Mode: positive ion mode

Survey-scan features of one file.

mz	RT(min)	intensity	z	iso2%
108.966	13.21	5.1e0	-	-
109.026	13.21	5.1e0	-	-
125.966	13.22	9.1e0	-	-
100.962	13.22	4.1e0	-	-
167.994	13.23	6.1e0	-	-
149.936	13.23	4.1e0	-	-
145.963	13.23	1.9e1	-	-
117.962	13.24	1.6e1	-	-
153.967	13.24	1.1e1	-	-
149.025	13.24	6.1e0	-	-
438.399	13.24	2.0e0	-	-
142.991	13.25	1.7e1	-	-
183.975	13.25	7.1e0	-	-
116.968	13.27	3.0e0	-	-
256.920	13.28	1.2e1	-	-
147.935	13.28	3.0e0	-	-
621.646	13.28	3.0e0	-	-
113.969	13.28	2.9e1	-	-
100.018	13.28	1.9e1	-	-
126.975	13.28	6.1e0	-	-
109.523	13.28	4.1e0	-	-
260.906	13.28	3.0e0	-	-
249.887	13.28	3.0e0	-	-
108.021	13.29	5.1e0	-	-
286.894	13.29	5.1e0	-	-
111.604	13.29	5.1e0	-	-
213.897	13.29	4.6e0	-	-
466.278	13.30	1.7e1	-	-
101.007	13.30	7.9e0	-	-
458.786	13.30	2.0e0	-	-
447.254	13.31	3.7e1	-	-
158.967	13.31	3.7e1	-	-
243.891	13.31	3.2e1	-	-
505.262	13.31	2.1e1	-	-
154.972	13.31	1.9e1	-	-
101.075	13.31	1.6e1	-	-
137.964	13.31	1.1e1	-	-
102.130	13.31	7.1e0	-	-
114.017	13.31	7.1e0	-	-
101.013	13.31	7.1e0	-	-
217.102	13.31	3.0e0	-	-
473.268	13.31	2.0e0	-	-
539.201	13.33	3.4e1	-	-
145.963	13.33	2.0e1	-	-
541.184	13.33	1.4e1	-	-
142.995	13.33	1.3e1	-	-
113.020	13.34	3.1e1	-	-
171.993	13.34	2.0e0	-	-
270.106	13.34	1.7e1	-	-
288.906	13.34	4.1e0	-	-
413.777	13.34	3.0e0	-	-
160.987	13.35	4.1e0	-	-
223.993	13.36	2.3e1	-	-
338.348	13.36	6.1e0	-	-
536.193	13.37	1.0e1	-	-
178.989	13.37	9.7e0	-	-
111.943	13.37	3.0e0	-	-
108.515	13.37	3.0e0	-	-
312.266	13.38	2.8e1	-	-
540.205	13.38	8.1e0	-	-
112.971	13.38	6.1e0	-	-
532.396	13.38	3.0e0	-	-
538.668	13.38	2.0e0	-	-
180.988	13.39	4.1e0	-	-
795.551	13.39	3.0e0	-	-
243.894	13.39	3.1e1	-	-
128.956	13.39	1.2e1	-	-
290.614	13.39	1.1e1	-	-
293.906	13.39	4.1e0	-	-
259.906	13.39	3.0e0	-	-
101.509	13.40	1.0e1	-	-
114.978	13.40	5.1e0	-	-
110.965	13.40	5.1e0	-	-
111.587	13.40	4.1e0	-	-
466.269	13.42	1.2e1	-	-
102.133	13.42	1.0e1	-	-
146.983	13.42	7.1e0	-	-
114.019	13.42	7.1e0	-	-
109.021	13.42	5.1e0	-	-
130.009	13.42	3.0e0	-	-
270.101	13.43	1.8e1	-	-
117.961	13.43	1.4e1	-	-
140.962	13.44	9.5e0	-	-
291.891	13.44	9.1e0	-	-
125.968	13.44	7.1e0	-	-
282.921	13.44	6.1e0	-	-
295.905	13.44	5.1e0	-	-
102.508	13.44	4.1e0	-	-
223.990	13.45	2.2e1	-	-
299.898	13.45	2.0e0	-	-
186.983	13.45	3.6e1	-	-
137.975	13.45	8.6e0	-	-
158.001	13.45	5.1e0	-	-
795.537	13.45	4.1e0	-	-
361.822	13.45	2.0e0	-	-
245.884	13.46	1.6e1	-	-
244.904	13.46	6.0e0	-	-
790.608	13.46	5.1e0	-	-
293.887	13.46	4.1e0	-	-
141.000	13.47	2.9e1	-	-
110.946	13.47	4.1e0	-	-
482.421	13.48	1.0e1	-	-
124.958	13.48	6.0e0	-	-
141.961	13.49	3.1e1	-	-
102.091	13.49	3.0e0	-	-
113.971	13.50	2.4e1	-	-
101.070	13.50	1.4e1	-	-
101.014	13.50	8.1e0	-	-
149.992	13.50	4.1e0	-	-
291.114	13.50	3.0e0	-	-
137.968	13.50	1.8e1	-	-
580.218	13.50	4.1e0	-	-
182.963	13.51	2.6e1	-	-
156.992	13.51	1.5e1	-	-
124.966	13.51	7.1e0	-	-
338.350	13.51	5.5e0	-	-
113.967	13.52	2.1e1	-	-
115.966	13.53	2.4e1	-	-
142.995	13.53	1.9e1	-	-
149.478	13.53	3.0e0	-	-
113.516	13.55	4.1e0	-	-
505.258	13.56	2.4e1	-	-
145.958	13.56	2.4e1	-	-
286.910	13.56	1.5e1	-	-
183.966	13.56	1.1e1	-	-
145.963	13.57	1.5e1	-	-
540.195	13.57	9.1e0	-	-
112.519	13.58	3.0e1	-	-
112.973	13.58	8.4e0	-	-
632.608	13.58	4.1e0	-	-
465.266	13.59	3.2e1	-	-
117.962	13.60	1.3e1	-	-
246.892	13.60	4.1e0	-	-
186.979	13.62	3.5e1	-	-
101.075	13.62	2.0e1	-	-
101.510	13.62	9.1e0	-	-
506.247	13.62	6.1e0	-	-
643.543	13.63	2.0e0	-	-
158.972	13.64	2.8e1	-	-
102.508	13.64	6.1e0	-	-
489.203	13.64	3.0e0	-	-
539.199	13.65	2.3e1	-	-
101.969	13.65	5.1e0	-	-
182.971	13.66	3.5e1	-	-
213.889	13.66	4.1e0	-	-
111.577	13.66	2.0e0	-	-
100.957	13.67	8.1e0	-	-
130.967	13.67	7.1e0	-	-
100.016	13.68	1.9e1	-	-
282.906	13.68	7.1e0	-	-
482.426	13.68	5.1e0	-	-
483.285	13.69	1.1e1	-	-
158.963	13.70	2.0e1	-	-
312.278	13.70	1.8e1	-	-
101.013	13.71	1.0e1	-	-
101.070	13.72	1.5e1	-	-
102.134	13.72	9.1e0	-	-
399.319	13.72	6.1e0	-	-
302.988	13.73	1.3e1	-	-
114.019	13.73	8.6e0	-	-
707.480	13.73	5.1e0	-	-
354.941	13.73	5.1e0	-	-
834.625	13.75	1.0e1	-	-
526.443	13.76	8.9e0	-	-
702.536	13.76	8.1e0	-	-
505.250	13.77	1.6e1	-	-
707.480	13.77	5.1e0	-	-
256.916	13.77	1.6e1	-	-
101.075	13.80	2.0e1	-	-
539.205	13.80	1.8e1	-	-
438.408	13.80	8.1e0	-	-
124.957	13.80	6.1e0	-	-
394.372	13.80	4.8e0	-	-
158.961	13.81	1.9e1	-	-
790.612	13.81	1.0e1	-	-
145.959	13.82	2.2e1	-	-
149.023	13.82	4.1e0	-	-
137.968	13.83	6.2e0	-	-
131.533	13.83	3.0e0	-	-
110.024	13.83	2.0e1	-	-
102.128	13.83	8.1e0	-	-
140.475	13.83	5.1e0	-	-
144.986	13.84	1.5e1	-	-
715.207	13.84	6.1e0	-	-
112.521	13.85	2.8e1	-	-
244.891	13.85	1.0e1	-	-
282.908	13.86	6.1e0	-	-
108.967	13.86	5.1e0	-	-
487.354	13.87	9.1e0	-	-
100.965	13.88	1.1e1	-	-
608.623	13.88	6.1e0	-	-
512.415	13.88	4.1e0	-	-
223.996	13.88	3.3e1	-	-
141.961	13.88	2.5e1	-	-
102.031	13.88	5.9e0	-	-
302.974	13.88	4.1e0	-	-
774.603	13.89	7.1e0	-	-
291.901	13.89	7.1e0	-	-
426.412	13.89	2.0e0	-	-
115.967	13.90	2.5e1	-	-
154.966	13.90	1.0e1	-	-
182.194	13.90	5.1e0	-	-
287.905	13.90	5.1e0	-	-
109.517	13.90	3.0e0	-	-
470.475	13.90	3.0e0	-	-
142.994	13.91	1.8e1	-	-
751.527	13.91	1.1e1	-	-
144.980	13.92	1.5e1	-	-
483.280	13.92	4.1e0	-	-
676.690	13.92	3.0e0	-	-
149.954	13.92	3.0e0	-	-
586.553	13.92	2.0e0	-	-
114.020	13.93	1.3e1	-	-
156.995	13.94	1.3e1	-	-
102.089	13.94	5.8e0	-	-
818.624	13.94	4.1e0	-	-
626.672	13.94	2.0e0	-	-
131.536	13.96	4.1e0	-	-
140.952	13.97	9.1e0	-	-
614.480	13.97	6.1e0	-	-
531.400	13.97	5.1e0	-	-
142.997	13.98	1.9e1	-	-
183.960	13.98	6.3e0	-	-
108.964	13.99	4.1e0	-	-
113.966	13.99	1.8e1	-	-
102.127	13.99	8.1e0	-	-
158.963	14.01	2.2e1	-	-
154.971	14.01	1.2e1	-	-
138.981	14.02	1.4e1	-	-
223.071	14.02	1.3e1	-	-
531.387	14.02	9.1e0	-	-
117.965	14.02	8.1e0	-	-
149.029	14.02	8.1e0	-	-
495.187	14.03	9.1e0	-	-
165.993	14.04	2.2e1	-	-
156.992	14.04	1.3e1	-	-
446.129	14.04	1.3e1	-	-
101.010	14.04	6.9e0	-	-
508.196	14.05	1.4e1	-	-
658.516	14.05	1.1e1	-	-
241.891	14.05	2.8e1	-	-
464.145	14.05	7.1e0	-	-
182.969	14.06	3.7e1	-	-
115.969	14.06	2.2e1	-	-
702.564	14.06	1.2e1	-	-
154.965	14.06	1.2e1	-	-
663.459	14.06	6.1e0	-	-
159.980	14.08	5.1e0	-	-
445.140	14.09	2.0e1	-	-
101.510	14.10	1.3e1	-	-
466.436	14.10	9.5e0	-	-
142.994	14.10	2.0e1	-	-
113.969	14.10	1.3e1	-	-
140.961	14.10	1.0e1	-	-
112.519	14.11	3.3e1	-	-
570.468	14.11	1.1e1	-	-
707.513	14.11	8.1e0	-	-
101.014	14.12	7.2e0	-	-
223.995	14.13	2.5e1	-	-
102.131	14.13	7.1e0	-	-
580.607	14.13	3.0e0	-	-
452.399	14.14	1.1e1	-	-
443.338	14.15	1.0e1	-	-
702.545	14.15	1.0e1	-	-
564.577	14.15	5.1e0	-	-
141.954	14.16	1.5e1	-	-
112.521	14.17	3.2e1	-	-
100.958	14.17	8.3e0	-	-
483.285	14.17	6.1e0	-	-
144.988	14.18	1.2e1	-	-
562.546	14.19	5.1e0	-	-
101.070	14.20	1.8e1	-	-
165.999	14.21	1.9e1	-	-
142.996	14.21	1.9e1	-	-
311.264	14.21	2.0e1	-	-
707.526	14.21	7.6e0	-	-
575.432	14.22	1.1e1	-	-
541.191	14.22	1.0e1	-	-
158.973	14.23	1.9e1	-	-
483.276	14.23	9.1e0	-	-
422.394	14.23	7.1e0	-	-
137.963	14.25	9.1e0	-	-
223.991	14.26	2.7e1	-	-
466.275	14.26	1.5e1	-	-
505.262	14.26	1.2e1	-	-
185.992	14.26	5.9e0	-	-
522.494	14.27	6.1e0	-	-
338.349	14.27	6.1e0	-	-
576.555	14.27	5.1e0	-	-
145.962	14.28	2.1e1	-	-
284.925	14.29	3.2e1	-	-
186.988	14.30	2.9e1	-	-
147.953	14.30	3.0e0	-	-
284.918	14.32	2.5e1	-	-
115.972	14.32	2.1e1	-	-
270.104	14.32	2.1e1	-	-
564.575	14.32	7.1e0	-	-
124.969	14.32	5.2e0	-	-
183.972	14.34	6.1e0	-	-
101.012	14.35	1.0e1	-	-
117.959	14.35	8.1e0	-	-
102.089	14.35	5.1e0	-	-
112.969	14.35	5.1e0	-	-
149.027	14.35	4.1e0	-	-
138.981	14.36	1.4e1	-	-
594.611	14.36	9.1e0	-	-
449.273	14.36	7.0e0	-	-
539.201	14.38	1.9e1	-	-
480.479	14.38	9.1e0	-	-
225.001	14.38	7.1e0	-	-
245.886	14.38	2.6e1	-	-
608.607	14.38	9.1e0	-	-
592.606	14.38	6.1e0	-	-
524.537	14.38	5.9e0	-	-
682.144	14.39	5.1e0	-	-
114.018	14.40	1.2e1	-	-
246.886	14.40	7.1e0	-	-
101.965	14.40	7.1e0	-	-
466.432	14.41	1.2e1	-	-
302.979	14.41	9.5e0	-	-
566.565	14.41	9.1e0	-	-
284.920	14.42	2.5e1	-	-
156.992	14.43	1.0e1	-	-
113.965	14.43	9.1e0	-	-
620.633	14.43	8.2e0	-	-
313.282	14.43	3.2e1	-	-
145.963	14.43	2.6e1	-	-
141.992	14.44	3.6e1	-	-
115.967	14.44	2.7e1	-	-
186.977	14.44	2.7e1	-	-
110.019	14.44	1.9e1	-	-
422.393	14.44	1.4e1	-	-
355.296	14.44	8.6e0	-	-
467.279	14.45	1.6e1	-	-
182.969	14.46	3.7e1	-	-
290.612	14.46	4.1e0	-	-
363.852	14.46	3.0e0	-	-
538.534	14.47	1.0e1	-	-
666.717	14.48	4.1e0	-	-
110.519	14.49	6.1e0	-	-
124.961	14.49	5.1e0	-	-
102.129	14.49	1.0e1	-	-
480.471	14.49	1.0e1	-	-
406.306	14.50	6.1e0	-	-
223.997	14.52	2.8e1	-	-
158.975	14.52	1.4e1	-	-
592.591	14.52	9.1e0	-	-
468.462	14.53	1.0e1	-	-
582.580	14.53	5.1e0	-	-
172.983	14.53	3.2e0	-	-
101.074	14.54	2.6e1	-	-
101.510	14.54	1.1e1	-	-
466.279	14.54	9.5e0	-	-
635.639	14.54	5.1e0	-	-
313.278	14.54	3.7e1	-	-
546.513	14.55	9.5e0	-	-
550.537	14.55	5.1e0	-	-
114.018	14.56	1.7e1	-	-
508.495	14.56	7.7e0	-	-
138.973	14.57	1.6e1	-	-
112.956	14.57	7.1e0	-	-
185.990	14.57	6.1e0	-	-
113.520	14.57	5.2e0	-	-
241.893	14.58	1.7e1	-	-
137.973	14.58	8.1e0	-	-
391.300	14.58	5.1e0	-	-
448.262	14.59	1.3e1	-	-
156.996	14.59	1.3e1	-	-
117.962	14.59	1.1e1	-	-
128.955	14.59	8.1e0	-	-
244.892	14.60	1.3e1	-	-
562.542	14.60	8.9e0	-	-
270.100	14.60	1.0e1	-	-
145.959	14.61	2.6e1	-	-
158.964	14.61	1.6e1	-	-
520.493	14.61	1.2e1	-	-
313.921	14.61	1.0e1	-	-
619.443	14.61	7.1e0	-	-
101.507	14.62	1.0e1	-	-
101.972	14.63	5.1e0	-	-
538.552	14.64	9.1e0	-	-
662.661	14.64	6.1e0	-	-
158.966	14.65	1.6e1	-	-
185.983	14.65	8.0e0	-	-
113.018	14.65	3.7e1	-	-
466.254	14.65	9.1e0	-	-
244.887	14.66	1.5e1	-	-
102.134	14.66	1.2e1	-	-
101.012	14.66	1.0e1	-	-
636.319	14.66	1.0e1	-	-
113.970	14.66	8.1e0	-	-
927.256	14.66	4.1e0	-	-
550.549	14.67	1.5e1	-	-
466.430	14.67	1.1e1	-	-
449.283	14.67	8.1e0	-	-
224.991	14.67	7.1e0	-	-
440.441	14.67	4.1e0	-	-
144.982	14.68	1.8e1	-	-
566.586	14.68	1.5e1	-	-
100.956	14.68	9.1e0	-	-
